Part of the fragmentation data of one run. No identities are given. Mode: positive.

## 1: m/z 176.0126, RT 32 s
{"mass": [77.001, 86.006, 86.996, 95.011, 104.017, 107.005, 116.008, 125.013, 146.009],
 "abundance": [11, 39, 20, 100, 48, 4, 44, 9, 6]}

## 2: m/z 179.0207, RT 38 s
{"mass": [101.006, 119.003, 124.971, 140.997, 142.976, 143.983, 157.015, 159.009, 161.007],
 "abundance": [100, 11, 7, 8, 8, 9, 5, 27, 10]}

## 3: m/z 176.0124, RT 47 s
{"mass": [72.993, 77.991, 86.007, 86.996, 95.011, 95.997, 104.017, 116.008, 125.014, 146.010],
 "abundance": [4, 9, 46, 12, 100, 6, 38, 32, 25, 11]}

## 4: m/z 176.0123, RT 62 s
{"mass": [86.006, 86.994, 95.009, 96.001, 97.004, 104.015, 107.993, 108.012, 116.006, 146.006],
 "abundance": [37, 13, 100, 19, 10, 67, 11, 6, 43, 13]}

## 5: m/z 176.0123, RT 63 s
{"mass": [86.005, 86.996, 88.000, 95.010, 96.007, 97.005, 104.015, 116.007, 125.011, 146.010],
 "abundance": [33, 7, 7, 100, 11, 12, 33, 10, 15, 11]}

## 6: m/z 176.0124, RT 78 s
{"mass": [76.999, 77.990, 86.005, 86.994, 95.010, 95.998, 104.016, 107.004, 116.006, 125.011],
 "abundance": [5, 6, 23, 10, 100, 11, 39, 10, 12, 15]}

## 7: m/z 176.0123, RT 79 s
{"mass": [76.999, 86.005, 86.994, 95.010, 96.009, 104.015, 107.002, 116.006, 125.013, 146.004],
 "abundance": [16, 41, 5, 100, 18, 45, 5, 19, 9, 13]}

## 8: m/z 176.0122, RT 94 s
{"mass": [77.996, 86.005, 86.996, 95.010, 103.990, 104.016, 116.005, 125.012, 146.007],
 "abundance": [8, 22, 6, 100, 4, 32, 21, 13, 13]}

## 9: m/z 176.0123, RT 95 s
{"mass": [77.008, 77.989, 86.005, 95.010, 96.003, 104.016, 107.001, 116.007, 125.016, 146.009],
 "abundance": [6, 12, 29, 100, 12, 50, 9, 29, 10, 13]}

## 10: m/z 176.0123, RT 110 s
{"mass": [86.005, 86.996, 95.010, 96.001, 104.015, 107.004, 116.007, 125.013],
 "abundance": [13, 6, 100, 6, 26, 5, 12, 5]}

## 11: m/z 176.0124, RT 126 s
{"mass": [76.998, 86.006, 95.011, 96.001, 104.016, 107.003, 116.008, 117.002, 125.011, 146.009],
 "abundance": [4, 27, 100, 9, 45, 7, 30, 4, 8, 13]}

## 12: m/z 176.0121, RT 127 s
{"mass": [76.997, 86.005, 86.992, 95.010, 104.016, 107.001, 116.008, 125.012, 137.004, 146.007],
 "abundance": [10, 37, 6, 100, 38, 8, 15, 7, 8, 17]}

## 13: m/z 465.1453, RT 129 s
{"mass": [85.030, 153.022, 167.035, 209.046, 257.082, 285.077, 303.089, 304.094, 319.046, 320.049],
 "abundance": [5, 8, 11, 21, 14, 17, 29, 6, 100, 12]}

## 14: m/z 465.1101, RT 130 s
{"mass": [85.029, 153.020, 167.034, 209.044, 257.082, 285.074, 286.078, 303.087, 319.045, 320.049],
 "abundance": [6, 5, 20, 36, 24, 34, 5, 43, 100, 11]}

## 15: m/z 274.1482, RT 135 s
{"mass": [132.057, 144.080, 158.061, 159.063, 173.083, 186.090, 214.122, 228.139, 256.134, 257.136],
 "abundance": [22, 24, 19, 15, 100, 27, 15, 10, 75, 9]}

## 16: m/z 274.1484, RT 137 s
{"mass": [132.060, 159.071, 172.074, 173.084, 184.077, 186.091, 212.107, 214.128, 256.133, 274.145],
 "abundance": [5, 7, 5, 67, 7, 11, 6, 4, 46, 100]}

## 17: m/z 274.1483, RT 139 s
{"mass": [159.070, 173.084, 174.087, 176.043, 186.094, 212.109, 214.121, 228.138, 256.132, 257.136],
 "abundance": [15, 100, 14, 12, 23, 11, 11, 14, 85, 21]}

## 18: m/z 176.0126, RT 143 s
{"mass": [77.000, 86.005, 86.993, 95.011, 96.003, 104.015, 106.999, 116.008, 125.011, 146.008],
 "abundance": [12, 63, 22, 100, 14, 43, 10, 31, 14, 15]}

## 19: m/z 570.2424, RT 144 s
{"mass": [131.051, 189.055, 190.059, 205.050, 231.102, 232.103, 259.099, 299.084],
 "abundance": [8, 100, 6, 5, 56, 5, 19, 10]}

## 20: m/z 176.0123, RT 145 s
{"mass": [77.000, 78.995, 86.005, 86.994, 95.011, 96.002, 104.015, 116.008, 137.002, 146.006],
 "abundance": [16, 6, 64, 19, 100, 14, 58, 25, 8, 16]}

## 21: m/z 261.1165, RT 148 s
{"mass": [72.083, 98.977, 103.056, 115.059, 131.050, 159.047, 183.073, 189.055],
 "abundance": [5, 5, 40, 5, 87, 6, 6, 100]}

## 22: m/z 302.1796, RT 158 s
{"mass": [132.056, 158.058, 159.069, 173.084, 174.084, 186.090, 256.175, 284.166, 285.113, 302.177],
 "abundance": [9, 14, 16, 68, 6, 12, 11, 89, 6, 100]}

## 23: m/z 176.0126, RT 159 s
{"mass": [77.000, 82.000, 86.006, 86.990, 95.010, 96.000, 104.014, 116.008, 125.015, 146.008],
 "abundance": [25, 5, 34, 8, 100, 13, 38, 46, 6, 9]}

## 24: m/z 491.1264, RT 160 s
{"mass": [168.005, 300.061, 301.066, 315.088, 316.091],
 "abundance": [6, 61, 14, 100, 19]}

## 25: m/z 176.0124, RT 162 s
{"mass": [77.000, 77.989, 86.005, 86.995, 95.010, 96.000, 104.015, 116.006, 125.013, 146.009],
 "abundance": [17, 6, 29, 19, 100, 9, 50, 32, 7, 12]}

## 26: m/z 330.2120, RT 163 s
{"mass": [158.059, 159.064, 173.084, 186.091, 200.106, 228.147, 253.048, 284.202, 312.198, 330.208],
 "abundance": [6, 5, 66, 33, 8, 7, 6, 31, 8, 100]}

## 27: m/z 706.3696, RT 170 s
{"mass": [137.060, 151.041, 151.075, 152.078, 165.085, 203.108, 327.157, 328.161, 329.155, 331.112],
 "abundance": [24, 8, 100, 9, 9, 32, 79, 8, 9, 6]}

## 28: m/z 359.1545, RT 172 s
{"mass": [133.033, 141.058, 151.039, 152.049, 153.054, 173.079, 203.066, 328.196, 335.033, 342.207],
 "abundance": [13, 19, 100, 34, 23, 24, 12, 13, 12, 13]}

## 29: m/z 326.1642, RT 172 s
{"mass": [77.040, 89.039, 117.033, 118.045, 145.005, 145.027, 146.033, 149.059, 177.054, 214.964],
 "abundance": [8, 7, 49, 6, 7, 97, 10, 29, 100, 8]}

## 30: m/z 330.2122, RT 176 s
{"mass": [173.082, 174.087, 186.089, 187.094, 284.198, 285.200, 312.192, 313.194],
 "abundance": [35, 6, 20, 5, 25, 4, 100, 18]}

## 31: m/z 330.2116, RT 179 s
{"mass": [158.059, 173.081, 174.085, 186.090, 187.093, 200.108, 284.200, 285.194, 312.192, 313.193],
 "abundance": [6, 47, 12, 40, 8, 6, 36, 6, 100, 19]}

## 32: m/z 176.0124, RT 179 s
{"mass": [86.004, 86.993, 95.008, 96.000, 96.011, 103.983, 104.013, 108.008, 116.006, 125.011],
 "abundance": [36, 12, 100, 9, 10, 4, 25, 6, 17, 10]}

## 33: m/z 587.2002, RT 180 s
{"mass": [131.053, 151.036, 152.044, 191.075, 207.053, 227.072, 342.040, 420.150, 463.130, 519.207],
 "abundance": [8, 100, 12, 8, 9, 8, 8, 9, 13, 8]}

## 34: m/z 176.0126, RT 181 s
{"mass": [77.000, 86.004, 95.009, 104.014, 116.006, 137.001, 146.007],
 "abundance": [10, 21, 100, 25, 23, 6, 8]}

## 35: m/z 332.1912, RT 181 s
{"mass": [117.069, 130.082, 143.083, 170.098, 183.116, 213.101, 254.152, 272.160, 273.163, 314.187],
 "abundance": [55, 47, 54, 61, 53, 51, 91, 100, 55, 53]}

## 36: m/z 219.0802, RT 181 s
{"mass": [78.046, 104.048, 105.054, 133.050, 160.037, 161.045, 176.032, 177.035, 187.048, 188.056],
 "abundance": [8, 9, 21, 20, 28, 100, 21, 8, 52, 32]}

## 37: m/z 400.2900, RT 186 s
{"mass": [173.083, 174.087, 186.089, 187.097, 200.105, 242.151, 364.260, 365.262, 382.269, 383.271],
 "abundance": [34, 11, 56, 15, 13, 11, 99, 10, 100, 24]}

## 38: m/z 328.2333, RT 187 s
{"mass": [130.065, 173.083, 174.089, 186.090, 187.097, 212.106, 252.996, 310.214, 310.264, 311.228],
 "abundance": [10, 42, 6, 47, 22, 6, 6, 100, 5, 16]}

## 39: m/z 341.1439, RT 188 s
{"mass": [117.031, 121.028, 135.045, 137.022, 149.022, 163.038, 167.032, 205.084, 267.063, 285.073],
 "abundance": [19, 19, 29, 18, 87, 100, 82, 38, 33, 62]}

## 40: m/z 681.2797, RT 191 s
{"mass": [149.023, 163.038, 167.032, 205.085, 267.063, 285.075, 341.134, 342.138],
 "abundance": [28, 38, 50, 9, 5, 17, 100, 17]}

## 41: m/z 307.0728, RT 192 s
{"mass": [104.063, 124.096, 131.048, 159.047, 161.094, 189.053, 197.059, 201.057, 231.104, 273.110],
 "abundance": [16, 20, 100, 13, 12, 66, 15, 28, 44, 14]}

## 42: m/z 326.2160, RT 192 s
{"mass": [107.045, 158.058, 159.063, 173.081, 186.089, 187.096, 200.108, 214.123, 298.213, 308.198],
 "abundance": [7, 9, 14, 100, 82, 17, 25, 14, 34, 7]}

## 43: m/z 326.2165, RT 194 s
{"mass": [91.054, 123.041, 132.056, 137.059, 151.075, 173.083, 174.087, 186.090, 187.095, 298.214],
 "abundance": [11, 18, 12, 37, 23, 93, 15, 100, 23, 26]}

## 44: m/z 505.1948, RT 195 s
{"mass": [91.054, 103.055, 119.052, 123.044, 131.049, 147.043, 163.074, 215.104, 217.119, 305.176],
 "abundance": [13, 72, 24, 56, 99, 100, 27, 10, 10, 18]}

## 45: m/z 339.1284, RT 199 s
{"mass": [93.034, 117.035, 121.029, 149.023, 152.057, 153.071, 163.038, 267.068, 283.059, 284.073],
 "abundance": [38, 40, 59, 28, 30, 47, 66, 22, 100, 23]}

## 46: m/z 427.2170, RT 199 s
{"mass": [123.044, 124.046, 174.070, 183.092, 233.114, 256.138, 265.081, 301.179, 390.285, 394.262],
 "abundance": [100, 11, 11, 11, 14, 21, 12, 12, 11, 14]}

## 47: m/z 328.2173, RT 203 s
{"mass": [91.056, 105.070, 119.086, 136.049, 137.061, 138.060, 144.092, 151.078, 159.118, 177.128],
 "abundance": [25, 17, 54, 18, 36, 29, 20, 42, 20, 100]}

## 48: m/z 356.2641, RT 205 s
{"mass": [173.084, 186.092, 187.096, 200.107, 338.247, 339.251],
 "abundance": [23, 50, 9, 5, 100, 17]}

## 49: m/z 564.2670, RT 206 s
{"mass": [137.061, 151.076, 239.070, 254.090, 271.096, 285.111, 377.134, 409.164, 547.231, 548.235],
 "abundance": [12, 100, 12, 9, 60, 11, 12, 38, 100, 18]}

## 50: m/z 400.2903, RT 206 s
{"mass": [173.083, 186.091, 272.162, 273.164, 300.197, 301.199, 314.209, 328.228, 382.272, 383.277],
 "abundance": [29, 29, 37, 5, 35, 10, 6, 8, 100, 21]}

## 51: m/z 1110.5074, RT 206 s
{"mass": [151.074, 271.096, 285.111, 363.679, 377.136, 409.159, 410.120, 547.229, 548.233, 549.241],
 "abundance": [57, 38, 15, 11, 15, 11, 8, 100, 47, 12]}

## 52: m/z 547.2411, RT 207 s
{"mass": [121.066, 151.076, 152.078, 211.075, 239.071, 257.079, 271.097, 272.099, 285.113, 409.164],
 "abundance": [12, 100, 10, 11, 12, 14, 56, 13, 21, 68]}

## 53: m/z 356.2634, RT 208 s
{"mass": [104.064, 173.085, 174.086, 186.092, 187.102, 338.247, 339.247],
 "abundance": [4, 18, 5, 35, 10, 100, 7]}

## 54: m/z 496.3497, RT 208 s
{"mass": [160.075, 187.082, 200.108, 326.248, 338.245, 340.260, 352.268, 382.276, 420.292, 460.319],
 "abundance": [22, 28, 22, 59, 100, 39, 24, 46, 20, 20]}

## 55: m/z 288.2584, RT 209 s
{"mass": [70.066, 88.076, 106.087, 226.213, 227.199, 228.203, 270.242],
 "abundance": [22, 64, 100, 7, 93, 6, 27]}

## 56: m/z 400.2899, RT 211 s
{"mass": [173.081, 186.091, 187.098, 200.106, 256.126, 272.163, 273.166, 382.273, 383.277, 384.287],
 "abundance": [41, 35, 7, 7, 11, 100, 15, 77, 17, 6]}

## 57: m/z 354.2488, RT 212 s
{"mass": [144.074, 172.074, 173.083, 174.088, 186.092, 187.096, 200.108, 228.142, 242.152, 256.169],
 "abundance": [6, 11, 92, 17, 100, 19, 17, 5, 12, 8]}

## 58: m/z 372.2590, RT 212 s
{"mass": [159.068, 173.083, 186.089, 187.097, 298.179, 299.187, 338.245, 339.246, 354.241, 355.241],
 "abundance": [12, 57, 100, 21, 77, 10, 47, 12, 48, 21]}

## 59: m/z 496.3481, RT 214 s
{"mass": [158.096, 160.077, 172.077, 187.098, 326.244, 327.247, 340.226, 342.231, 354.261, 408.283],
 "abundance": [30, 46, 21, 20, 100, 29, 27, 18, 18, 21]}

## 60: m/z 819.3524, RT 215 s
{"mass": [137.058, 151.075, 257.078, 271.093, 289.107, 391.149, 393.166, 529.221, 531.235, 532.241],
 "abundance": [31, 78, 68, 30, 100, 23, 35, 29, 57, 24]}

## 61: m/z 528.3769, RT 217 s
{"mass": [198.092, 314.245, 338.249, 340.264, 341.266, 356.259, 370.270, 382.272, 408.277, 418.322],
 "abundance": [15, 17, 24, 100, 39, 43, 30, 11, 14, 11]}

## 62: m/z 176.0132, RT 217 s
{"mass": [76.999, 86.007, 87.997, 95.009, 95.997, 104.011, 107.975, 116.004, 125.010, 146.008],
 "abundance": [14, 10, 9, 100, 7, 19, 8, 20, 12, 9]}

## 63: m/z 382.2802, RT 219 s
{"mass": [173.084, 186.091, 187.097, 212.105, 364.263, 365.266],
 "abundance": [29, 39, 9, 6, 100, 16]}

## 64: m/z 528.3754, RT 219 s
{"mass": [173.080, 314.253, 326.245, 338.250, 340.261, 341.270, 356.259, 366.281, 370.273, 382.276],
 "abundance": [11, 20, 20, 10, 100, 27, 42, 27, 16, 22]}

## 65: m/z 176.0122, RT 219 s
{"mass": [86.001, 86.996, 90.886, 95.009, 95.034, 96.005, 104.014, 105.016, 116.004, 125.010],
 "abundance": [14, 13, 8, 100, 6, 8, 26, 7, 8, 18]}

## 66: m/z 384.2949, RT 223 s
{"mass": [173.083, 186.091, 187.095, 200.106, 366.278, 367.282],
 "abundance": [19, 30, 7, 4, 100, 16]}

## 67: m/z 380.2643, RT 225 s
{"mass": [159.074, 173.082, 186.093, 200.106, 213.124, 228.139, 256.178, 282.183, 352.230, 380.260],
 "abundance": [9, 45, 56, 11, 8, 12, 8, 16, 8, 100]}

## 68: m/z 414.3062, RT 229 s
{"mass": [173.084, 186.089, 187.092, 200.108, 201.107, 282.154, 286.182, 366.213, 382.274, 383.282],
 "abundance": [41, 32, 25, 14, 15, 12, 16, 14, 100, 32]}

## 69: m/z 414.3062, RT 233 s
{"mass": [173.083, 186.089, 187.095, 226.121, 242.153, 256.129, 258.149, 272.167, 382.274, 383.278],
 "abundance": [38, 24, 13, 14, 29, 9, 21, 6, 100, 20]}

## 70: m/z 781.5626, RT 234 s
{"mass": [173.083, 186.092, 270.148, 366.276, 382.274, 383.279, 400.286],
 "abundance": [7, 11, 13, 6, 100, 22, 15]}

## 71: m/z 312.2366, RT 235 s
{"mass": [158.066, 159.069, 172.076, 173.085, 186.091, 187.096, 188.098, 214.122, 215.131, 312.232],
 "abundance": [3, 7, 2, 30, 48, 5, 2, 6, 3, 100]}

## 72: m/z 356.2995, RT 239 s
{"mass": [158.054, 159.064, 172.076, 173.083, 186.092, 187.100, 188.103, 200.108, 201.114, 356.296],
 "abundance": [2, 2, 20, 5, 3, 16, 2, 12, 2, 100]}

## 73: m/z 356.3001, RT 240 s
{"mass": [131.051, 132.049, 172.075, 173.084, 186.092, 187.100, 200.108, 214.127, 242.157, 356.296],
 "abundance": [2, 2, 19, 7, 6, 19, 18, 3, 4, 100]}

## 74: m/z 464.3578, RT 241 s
{"mass": [158.097, 160.076, 173.084, 187.099, 200.105, 326.248, 327.252, 354.243, 382.274, 464.354],
 "abundance": [16, 13, 8, 12, 10, 63, 12, 7, 6, 100]}

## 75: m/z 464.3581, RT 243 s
{"mass": [158.096, 160.080, 187.101, 188.106, 200.103, 326.245, 327.251, 406.320, 446.345, 464.353],
 "abundance": [13, 13, 39, 15, 10, 96, 16, 21, 12, 100]}

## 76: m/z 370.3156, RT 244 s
{"mass": [173.084, 186.094, 314.249, 315.251, 370.311],
 "abundance": [27, 7, 100, 15, 42]}

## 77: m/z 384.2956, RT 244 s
{"mass": [159.064, 173.086, 174.088, 186.090, 200.109, 201.108, 228.136, 366.278, 382.320, 384.291],
 "abundance": [2, 25, 2, 13, 3, 2, 2, 8, 2, 100]}

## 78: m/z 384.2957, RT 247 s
{"mass": [121.064, 173.085, 174.089, 176.106, 184.078, 186.094, 187.101, 366.280, 367.285, 384.291],
 "abundance": [11, 25, 18, 7, 6, 46, 18, 52, 12, 100]}

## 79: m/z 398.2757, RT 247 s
{"mass": [160.079, 173.085, 174.086, 186.092, 188.100, 200.106, 201.078, 202.088, 341.251, 398.272],
 "abundance": [12, 15, 5, 8, 5, 5, 5, 5, 6, 100]}

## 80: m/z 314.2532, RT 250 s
{"mass": [131.050, 132.057, 144.082, 158.061, 159.067, 173.084, 174.089, 186.092, 187.096, 314.249],
 "abundance": [2, 2, 2, 5, 3, 37, 7, 14, 2, 100]}

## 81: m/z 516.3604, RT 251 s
{"mass": [103.040, 121.066, 135.080, 147.082, 149.097, 241.144, 247.212, 291.236, 373.186, 499.320],
 "abundance": [100, 75, 29, 26, 28, 73, 30, 58, 92, 23]}

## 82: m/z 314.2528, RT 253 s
{"mass": [79.058, 135.077, 145.064, 158.018, 158.060, 159.066, 173.083, 174.088, 186.090, 314.248],
 "abundance": [3, 3, 5, 4, 4, 5, 28, 4, 11, 100]}

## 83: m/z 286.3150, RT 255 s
{"mass": [122.035, 184.207, 187.097, 268.297, 286.311],
 "abundance": [10, 10, 10, 10, 100]}

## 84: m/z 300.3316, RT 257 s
{"mass": [119.920, 128.068, 170.189, 191.101, 205.192, 282.315, 283.184],
 "abundance": [11, 13, 12, 12, 21, 100, 14]}

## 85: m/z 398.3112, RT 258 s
{"mass": [173.085, 186.091, 187.099, 366.280, 367.284],
 "abundance": [16, 25, 5, 100, 22]}

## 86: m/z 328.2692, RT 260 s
{"mass": [159.069, 160.077, 172.076, 173.082, 174.093, 186.090, 328.265],
 "abundance": [33, 3, 20, 6, 2, 3, 100]}

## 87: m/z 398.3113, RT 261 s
{"mass": [173.084, 186.091, 200.106, 366.280, 367.284],
 "abundance": [25, 21, 4, 100, 16]}

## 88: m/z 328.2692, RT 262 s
{"mass": [131.051, 132.060, 158.060, 159.070, 160.074, 172.075, 173.084, 174.089, 186.091, 187.096],
 "abundance": [8, 12, 14, 31, 6, 19, 100, 15, 38, 11]}

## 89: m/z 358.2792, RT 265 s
{"mass": [158.096, 160.075, 172.076, 173.085, 198.094, 214.086, 326.248, 327.252, 340.228, 341.234],
 "abundance": [22, 13, 8, 14, 7, 14, 61, 6, 100, 14]}

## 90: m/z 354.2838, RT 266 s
{"mass": [159.048, 159.069, 160.068, 172.036, 172.075, 173.078, 186.093, 228.139, 256.164, 354.281],
 "abundance": [4, 29, 10, 3, 34, 12, 12, 6, 5, 100]}

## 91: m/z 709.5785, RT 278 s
{"mass": [342.278, 343.286, 368.297, 369.296],
 "abundance": [73, 12, 100, 18]}

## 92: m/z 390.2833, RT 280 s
{"mass": [156.001, 186.095, 213.904, 228.131, 256.151, 280.178, 285.024, 303.713, 345.201, 382.266],
 "abundance": [89, 46, 82, 100, 43, 63, 58, 67, 44, 50]}

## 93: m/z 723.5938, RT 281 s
{"mass": [356.294, 357.297, 368.294, 369.298],
 "abundance": [97, 17, 100, 22]}

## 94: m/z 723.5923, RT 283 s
{"mass": [356.295, 357.296, 368.294, 369.298],
 "abundance": [92, 21, 100, 23]}

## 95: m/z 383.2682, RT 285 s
{"mass": [123.043, 124.050, 153.039, 158.074, 160.074, 173.085, 186.090, 366.277, 367.266, 381.282],
 "abundance": [38, 8, 10, 10, 13, 50, 33, 100, 11, 7]}

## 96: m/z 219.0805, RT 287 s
{"mass": [104.051, 105.054, 133.052, 160.039, 161.046, 162.050, 176.031, 187.051, 188.056, 219.077],
 "abundance": [26, 19, 54, 19, 100, 15, 21, 91, 48, 24]}

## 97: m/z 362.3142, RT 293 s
{"mass": [79.023, 88.077, 284.294, 285.297],
 "abundance": [36, 8, 100, 18]}

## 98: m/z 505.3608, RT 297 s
{"mass": [117.035, 145.029, 146.032, 149.060, 177.055, 178.058],
 "abundance": [17, 59, 8, 9, 100, 7]}

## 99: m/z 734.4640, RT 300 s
{"mass": [237.108, 487.299, 671.455, 683.412, 689.453, 690.463, 701.424, 715.437, 716.439, 717.444],
 "abundance": [17, 16, 23, 15, 83, 47, 28, 100, 71, 19]}

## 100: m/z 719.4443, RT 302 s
{"mass": [223.100, 267.122, 475.301, 493.304, 658.452, 675.440, 676.445, 683.409, 701.418, 702.426],
 "abundance": [8, 20, 25, 6, 10, 17, 8, 8, 100, 26]}

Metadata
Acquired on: Maxis II HD Bruker q-TOF
Run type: standard
Material: 4-[3-(4-hydroxyphenyl)propyl]-3-methoxyphenol
Dataset: NIH NGC Natural Products 2406 Standards analyzed by untargeted LC-MS/MS in positive ionization mode - part 1
